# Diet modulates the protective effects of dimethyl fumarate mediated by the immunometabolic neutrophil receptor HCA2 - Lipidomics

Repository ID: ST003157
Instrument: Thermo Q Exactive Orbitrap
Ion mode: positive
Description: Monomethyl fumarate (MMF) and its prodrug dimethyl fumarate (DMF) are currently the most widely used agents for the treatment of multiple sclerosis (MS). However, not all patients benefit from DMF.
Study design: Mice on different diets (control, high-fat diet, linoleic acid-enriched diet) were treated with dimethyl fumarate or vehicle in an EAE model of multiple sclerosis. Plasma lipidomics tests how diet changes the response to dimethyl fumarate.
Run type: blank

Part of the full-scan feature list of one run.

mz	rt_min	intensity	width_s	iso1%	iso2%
897.882	18.83	1.0e4	31	-	-
536.880	18.83	9.8e3	13	-	-
537.508	18.83	8.0e3	14	-	-
909.791	18.85	1.2e4	23	-	-
578.558	18.85	9.9e3	11	-	-
989.788	18.88	3.0e4	7	168	-
881.762	18.90	1.0e4	11	-	-
1152.838	18.90	1.0e4	8	-	-
363.311	18.92	9.6e3	11	-	-
456.840	18.94	1.1e4	8	-	-
672.857	18.94	1.0e4	24	-	-
1589.465	18.99	1.6e4	7	121	-
897.756	19.01	1.1e4	12	-	-
385.347	19.04	9.8e3	18	-	-
475.416	19.04	9.6e3	25	-	-
978.886	19.04	9.3e3	11	-	-
474.404	19.04	9.3e3	7	-	-
500.935	19.06	1.1e4	40	-	-
968.774	19.08	1.3e4	67	-	-
617.514	19.08	1.3e4	11	-	-
494.484	19.08	1.1e4	35	-	-
858.840	19.08	1.1e4	22	-	-
1394.400	19.11	3.1e4	7	-	-
847.666	19.11	2.7e4	30	53	-
1392.401	19.11	2.6e4	8	-	-
842.710	19.11	2.5e4	26	-	-
676.866	19.11	2.5e4	261	-	-
843.710	19.11	2.4e4	45	-	-
954.836	19.11	1.6e4	84	-	-
1264.769	19.11	1.6e4	24	-	-
890.833	19.11	1.6e4	37	-	-
808.830	19.11	1.5e4	140	-	-
895.739	19.11	1.4e4	34	-	-
1195.769	19.11	1.4e4	38	-	-
431.918	19.11	1.4e4	163	-	-
401.342	19.11	1.3e4	198	-	-
884.818	19.11	1.3e4	12	-	-
774.922	19.11	1.2e4	44	-	-
929.804	19.11	1.2e4	46	-	-
628.501	19.11	1.2e4	11	-	-
439.151	19.11	1.1e4	283	-	-
726.662	19.11	1.1e4	22	-	-
793.827	19.11	9.6e3	8	-	-
557.133	19.11	9.4e3	12	-	-
399.179	19.11	9.1e3	16	-	-
1063.780	19.13	2.1e4	18	-	-
1142.809	19.13	1.6e4	31	-	-
829.085	19.13	1.5e4	73	-	-
1022.822	19.13	1.4e4	33	-	-
1328.771	19.13	1.4e4	15	-	-
543.924	19.13	1.4e4	233	-	-
898.796	19.13	1.3e4	112	-	-
938.789	19.13	1.2e4	12	-	-
814.879	19.13	1.2e4	29	-	-
551.330	19.13	1.2e4	50	-	-
842.910	19.13	1.1e4	50	-	-
706.935	19.13	1.1e4	56	-	-
872.823	19.13	1.1e4	18	-	-
604.869	19.13	1.0e4	22	-	-
1016.804	19.15	1.5e4	62	-	-
686.871	19.15	1.5e4	25	-	-
1267.749	19.15	1.5e4	9	-	-
1168.750	19.15	1.5e4	59	-	-
911.834	19.15	1.4e4	10	-	-
940.812	19.15	1.4e4	14	-	-
611.186	19.15	1.1e4	37	-	-
722.867	19.15	1.1e4	29	-	-
390.958	19.15	1.1e4	18	-	-
610.917	19.17	1.2e4	134	-	-
873.682	19.17	1.2e4	7	-	-
387.326	19.17	1.1e4	22	-	-
790.854	19.17	1.0e4	25	-	-
1101.036	19.17	1.0e4	19	-	-
731.618	19.19	2.0e4	29	-	-
1077.798	19.19	1.4e4	45	-	-
399.327	19.19	1.4e4	307	-	-
886.848	19.19	1.4e4	45	-	-
678.904	19.19	1.2e4	18	-	-
385.348	19.19	9.8e3	7	-	-
451.891	19.22	1.1e4	16	-	-
861.816	19.24	9.3e3	8	-	-
1664.485	19.26	1.9e4	5	94	-
752.678	19.29	3.4e4	26	50	-
909.791	19.29	9.9e3	8	-	-
862.685	19.31	1.7e4	30	-	-
689.608	19.31	1.0e4	10	-	-
571.898	19.31	9.9e3	11	-	-
1063.307	19.33	2.7e4	11	187	-
904.835	19.33	1.0e4	10	-	-
363.311	19.33	9.6e3	14	-	-
628.196	19.33	8.9e3	11	-	-
2108.578	19.35	2.3e4	10	199	-
821.665	19.35	1.3e4	20	-	-
381.316	19.38	1.0e4	25	-	-
958.822	19.40	1.7e4	64	-	-
1195.770	19.40	1.4e4	30	-	-
816.711	19.40	1.1e4	18	-	-
746.701	19.42	2.1e4	22	63	-
612.864	19.42	1.4e4	24	-	-
1115.794	19.42	1.4e4	18	-	-
1264.765	19.42	1.3e4	18	-	-
549.508	19.42	1.3e4	200	-	-
1033.048	19.42	1.3e4	22	-	-
503.909	19.42	1.1e4	19	-	-
574.889	19.42	1.1e4	20	-	-
1131.770	19.45	2.3e4	5	-	-
1466.419	19.45	2.3e4	7	132	107
867.877	19.45	1.6e4	62	-	-
882.865	19.45	1.5e4	75	-	-
1057.823	19.45	1.4e4	50	-	-
542.929	19.45	1.4e4	281	-	-
1199.759	19.45	1.4e4	37	-	-
886.771	19.45	1.2e4	14	-	-
1116.774	19.45	1.2e4	11	-	-
805.845	19.45	1.2e4	24	-	-
1158.796	19.45	1.2e4	7	-	-
554.177	19.45	9.7e3	23	-	-
1074.819	19.47	1.8e4	46	-	-
886.845	19.47	1.5e4	27	-	-
900.781	19.47	1.5e4	30	-	-
1043.807	19.47	1.3e4	120	-	-
1267.748	19.47	1.2e4	16	-	-
507.139	19.47	1.2e4	193	-	-
696.824	19.47	1.2e4	56	-	-
600.870	19.47	1.1e4	14	-	-
994.818	19.47	1.1e4	22	-	-
997.792	19.47	1.0e4	16	-	-
861.681	19.49	3.3e4	30	-	-
856.726	19.49	2.7e4	35	77	-
894.757	19.49	1.8e4	19	-	-
1016.804	19.49	1.7e4	35	-	-
884.816	19.49	1.6e4	27	-	-
869.725	19.49	1.4e4	34	-	-
978.884	19.49	1.0e4	12	-	-
1738.502	19.51	2.2e4	6	87	-
519.880	19.51	1.4e4	224	-	-
644.496	19.51	1.3e4	124	-	-
1117.754	19.51	1.3e4	25	-	-
940.811	19.51	1.3e4	16	-	-
381.261	19.51	1.3e4	26	-	-
443.206	19.51	1.2e4	9	-	-
1111.795	19.51	1.2e4	19	-	-
509.476	19.51	1.1e4	23	-	-
372.102	19.51	1.1e4	26	-	-
1100.317	19.53	2.5e4	7	-	-
2182.591	19.53	1.9e4	7	-	-
899.710	19.53	1.6e4	22	-	-
1223.802	19.53	1.5e4	35	-	-
754.858	19.53	1.3e4	30	-	-
1250.755	19.58	1.4e4	104	-	-
606.589	19.58	1.4e4	53	-	-
1090.806	19.58	1.3e4	34	-	-
954.755	19.58	1.1e4	7	-	-
436.898	19.60	1.1e4	23	-	-
929.803	19.63	1.4e4	12	-	-
846.842	19.65	1.6e4	11	-	-
703.622	19.67	2.9e4	16	46	-
909.789	19.67	1.8e4	12	-	-
448.917	19.67	1.3e4	33	-	-
506.901	19.67	1.2e4	15	-	-
897.072	19.69	1.3e4	69	-	-
965.801	19.69	1.2e4	18	-	-
1137.325	19.71	3.1e4	5	221	-
922.759	19.71	2.4e4	66	-	-
618.571	19.71	2.2e4	163	-	-
2256.610	19.71	2.1e4	8	-	-
1020.793	19.71	1.9e4	101	-	-
787.625	19.71	1.6e4	8	-	-
881.760	19.71	1.6e4	38	-	-
1277.773	19.71	1.5e4	46	-	-
1168.750	19.71	1.5e4	28	-	-
1328.770	19.71	1.5e4	27	-	-
610.916	19.71	1.4e4	23	-	-
740.843	19.71	1.4e4	175	-	-
897.879	19.71	1.3e4	34	-	-
638.948	19.71	1.2e4	15	-	-
1541.437	19.74	2.6e4	7	83	-
771.857	19.74	1.9e4	155	-	-
976.852	19.74	1.8e4	99	-	-
818.862	19.74	1.7e4	64	-	-
835.681	19.74	1.6e4	18	-	-
814.877	19.74	1.5e4	27	-	-
475.936	19.74	1.4e4	15	-	-
1019.032	19.74	1.3e4	90	-	-
829.084	19.74	1.3e4	27	-	-
901.715	19.74	1.2e4	14	-	-
1043.805	19.74	1.2e4	11	-	-
485.113	19.74	1.1e4	8	-	-
813.639	19.76	3.2e4	14	58	-
965.059	19.76	2.3e4	62	-	-
581.908	19.76	1.8e4	172	-	-
951.044	19.76	1.8e4	127	-	-
598.849	19.76	1.7e4	206	-	-
522.460	19.76	1.7e4	28	-	-
513.921	19.76	1.6e4	164	-	-
603.534	19.76	1.5e4	191	-	-
1274.798	19.76	1.4e4	30	-	-
519.440	19.76	1.3e4	8	-	-
1223.800	19.78	1.8e4	8	-	-
625.121	19.78	1.4e4	173	-	-
929.803	19.78	1.4e4	16	-	-
591.497	19.78	1.3e4	10	-	-
639.886	19.78	1.3e4	84	-	-
832.798	19.78	1.3e4	23	-	-
834.241	19.78	1.1e4	15	-	-
363.310	19.78	1.1e4	15	-	-
964.870	19.81	1.7e4	83	-	-
898.796	19.81	1.6e4	35	-	-
691.641	19.81	1.5e4	23	-	-
863.692	19.81	1.3e4	7	-	-
866.783	19.83	2.2e4	26	79	-
897.755	19.83	1.6e4	21	-	-
880.719	19.83	1.4e4	8	-	-
876.702	19.85	3.1e4	34	-	-
507.139	19.85	1.1e4	15	-	-
839.653	19.87	2.0e4	27	-	-
923.768	19.92	3.4e4	117	-	-
422.882	19.92	1.6e4	151	-	-
1143.374	19.92	1.2e4	7	-	-
1118.761	19.94	1.6e4	11	-	-
1057.821	19.94	1.5e4	8	-	-
543.923	19.94	1.5e4	7	-	-
561.559	19.94	1.5e4	8	-	-
936.827	19.94	1.3e4	15	-	-
548.476	19.94	1.3e4	13	-	-
929.923	19.94	1.2e4	8	-	-
917.702	19.96	2.4e4	16	-	-
1199.758	19.96	1.7e4	23	-	-
989.835	19.96	1.6e4	43	-	-
489.893	19.96	1.6e4	66	-	-
950.853	19.96	1.5e4	9	-	-
1033.047	19.96	1.5e4	23	-	-
1032.857	19.96	1.4e4	19	-	-
421.329	19.96	1.4e4	247	-	-
1048.784	19.96	1.4e4	32	-	-
1615.456	19.98	2.3e4	6	78	-
301.141	19.98	2.2e4	286	-	-
975.819	19.98	1.7e4	61	-	-
764.810	19.98	1.6e4	29	-	-
1145.784	19.98	1.3e4	69	-	-
634.618	19.98	1.3e4	21	-	-
2405.650	20.00	3.3e4	5	136	-
1215.343	20.00	3.3e4	8	-	-
801.637	20.00	2.1e4	17	-	-
883.056	20.00	1.8e4	107	-	-
507.441	20.00	1.6e4	24	-	-
954.837	20.00	1.5e4	9	-	-
1026.810	20.00	1.5e4	9	-	-
537.507	20.00	1.5e4	41	-	-
822.844	20.00	1.4e4	8	-	-
431.918	20.00	1.2e4	14	-	-
614.820	20.03	1.8e4	117	-	-
964.869	20.03	1.5e4	12	-	-
540.949	20.03	1.5e4	142	-	-
372.102	20.03	1.2e4	27	-	-
717.637	20.05	2.0e4	19	-	-
600.469	20.05	1.7e4	299	-	-
499.906	20.07	1.4e4	164	-	-
827.654	20.09	2.8e4	18	-	-
1094.792	20.09	1.4e4	8	-	-
2480.671	20.12	3.4e4	7	136	-
853.862	20.12	2.5e4	135	-	-
414.270	20.14	3.5e4	424	-	-
774.731	20.14	2.5e4	13	67	-
730.701	20.14	2.3e4	30	69	-
1084.851	20.14	2.0e4	105	-	-
979.821	20.14	1.7e4	11	-	-
561.486	20.14	1.6e4	7	-	-
708.723	20.14	1.4e4	10	-	-
706.935	20.14	1.4e4	10	-	-
938.842	20.16	2.5e4	49	-	-
536.476	20.16	2.1e4	24	-	-
676.924	20.16	2.0e4	116	-	-
640.862	20.16	2.0e4	110	-	-
647.558	20.16	1.6e4	28	-	-
496.422	20.16	1.6e4	233	-	-
608.549	20.16	1.5e4	23	-	-
1293.408	20.16	1.5e4	17	-	-
415.127	20.16	1.2e4	12	-	-
717.885	20.19	2.4e4	148	-	-
279.232	20.19	1.8e4	27	-	-
614.485	20.19	1.5e4	307	-	-
612.864	20.19	1.5e4	12	-	-
1277.771	20.19	1.5e4	18	-	-
833.242	20.19	1.4e4	15	-	-
834.241	20.19	1.3e4	16	-	-
1009.809	20.21	2.0e4	96	-	-
589.590	20.21	1.9e4	27	-	-
1246.766	20.21	1.7e4	76	-	-
873.831	20.21	1.7e4	16	-	-
1022.820	20.21	1.5e4	11	-	-
886.845	20.21	1.4e4	13	-	-
2557.682	20.23	3.0e4	5	-	-
874.869	20.23	1.8e4	7	-	-
954.832	20.23	1.6e4	11	-	-
929.743	20.25	2.8e4	27	-	-
863.711	20.25	2.8e4	29	-	-
789.638	20.25	2.4e4	8	-	-
1057.823	20.25	1.3e4	11	-	-
924.784	20.27	3.3e4	26	-	-
690.881	20.27	3.0e4	217	-	-
526.433	20.27	2.1e4	227	-	-
897.071	20.27	1.9e4	23	-	-
682.807	20.27	1.8e4	29	-	-
570.959	20.27	1.5e4	16	-	-
628.195	20.27	1.4e4	20	-	-
909.786	20.27	1.3e4	17	-	-
883.861	20.29	3.4e4	124	-	-
1196.781	20.29	2.3e4	80	-	-
886.767	20.29	1.9e4	47	-	-
1217.389	20.29	1.8e4	8	-	-
649.896	20.29	1.8e4	182	-	-
424.364	20.29	1.8e4	128	-	-
1593.475	20.32	2.4e4	6	-	-
1016.863	20.32	2.2e4	98	-	-
908.863	20.32	2.2e4	60	-	-
472.961	20.32	2.0e4	7	-	-
1077.795	20.32	1.9e4	15	-	-
474.941	20.32	1.9e4	173	-	-
638.947	20.32	1.7e4	11	-	-
858.755	20.35	3.1e4	24	-	-
683.600	20.35	3.0e4	13	-	-
828.894	20.35	1.8e4	136	-	-
1049.765	20.35	1.8e4	117	-	-
490.870	20.37	2.4e4	107	-	-
1087.827	20.37	2.3e4	84	-	-
948.815	20.37	2.2e4	35	-	-
608.936	20.37	2.0e4	217	-	-
469.329	20.37	1.9e4	72	-	-
489.146	20.37	1.7e4	89	-	-
921.848	20.39	2.2e4	62	-	-
2706.705	20.39	2.0e4	6	-	-
611.911	20.39	1.8e4	90	-	-
864.714	20.39	1.7e4	18	-	-
551.328	20.41	2.0e4	33	-	-
901.797	20.43	3.0e4	17	-	-
1178.778	20.43	2.8e4	83	-	-
917.742	20.43	2.7e4	17	-	-
576.506	20.43	2.6e4	17	-	-
760.906	20.43	2.5e4	91	-	-
568.922	20.43	2.4e4	133	-	-
750.795	20.43	1.9e4	56	-	-
599.503	20.43	1.9e4	13	-	-
920.312	20.43	1.8e4	16	-	-
614.819	20.43	1.7e4	29	-	-
646.601	20.46	3.3e4	68	-	-
601.518	20.46	2.6e4	15	-	-
880.830	20.46	2.3e4	111	-	-
707.634	20.46	2.2e4	11	-	-
1100.762	20.46	1.9e4	113	-	-
437.875	20.46	1.7e4	16	-	-
567.893	20.46	1.6e4	204	-	-
845.800	20.49	2.6e4	106	-	-
1260.783	20.49	2.5e4	104	-	-
954.832	20.49	2.0e4	9	-	-
966.823	20.49	1.9e4	7	-	-
930.926	20.49	1.9e4	13	-	-
803.652	20.51	2.7e4	12	-	-
916.798	20.51	2.4e4	101	-	-
580.517	20.51	2.0e4	40	-	-
502.971	20.51	2.0e4	84	-	-
636.580	20.51	1.9e4	44	-	-
717.706	20.51	1.8e4	19	-	-
938.787	20.51	1.6e4	6	-	-
1182.766	20.53	2.5e4	130	-	-
516.905	20.53	1.9e4	109	-	-
938.843	20.56	2.9e4	12	-	-
490.869	20.56	2.7e4	13	-	-
591.496	20.56	2.4e4	11	-	-
912.784	20.56	2.2e4	10	-	-
679.604	20.58	2.6e4	56	-	-
812.899	20.58	2.2e4	106	-	-
589.589	20.58	2.2e4	26	-	-
785.870	20.58	1.9e4	17	-	-
448.916	20.58	1.6e4	14	-	-
441.298	20.60	2.9e4	220	-	-
791.828	20.60	2.8e4	147	-	-
643.527	20.60	2.1e4	12	-	-
1033.046	20.60	2.1e4	24	-	-
474.940	20.60	1.9e4	8	-	-
411.094	20.62	3.3e4	212	-	-
465.428	20.62	2.7e4	58	-	-
561.486	20.62	2.3e4	8	-	-
856.687	20.62	2.1e4	6	-	-
777.812	20.64	3.2e4	104	-	-
1127.780	20.64	2.7e4	64	-	-
886.900	20.64	2.3e4	16	-	-
565.537	20.64	2.3e4	11	-	-
587.867	20.64	2.2e4	154	-	-
919.816	20.64	1.9e4	10	-	-
758.732	20.67	3.3e4	17	-	-
1507.917	20.67	2.6e4	5	278	-
744.911	20.69	2.9e4	165	-	-
614.484	20.69	2.5e4	11	-	-
385.178	20.69	2.3e4	148	-	-
948.815	20.69	2.2e4	8	-	-
504.885	20.69	1.7e4	7	-	-
1141.795	20.71	3.3e4	68	-	-
995.792	20.71	3.2e4	86	-	-
914.932	20.71	3.1e4	27	-	-
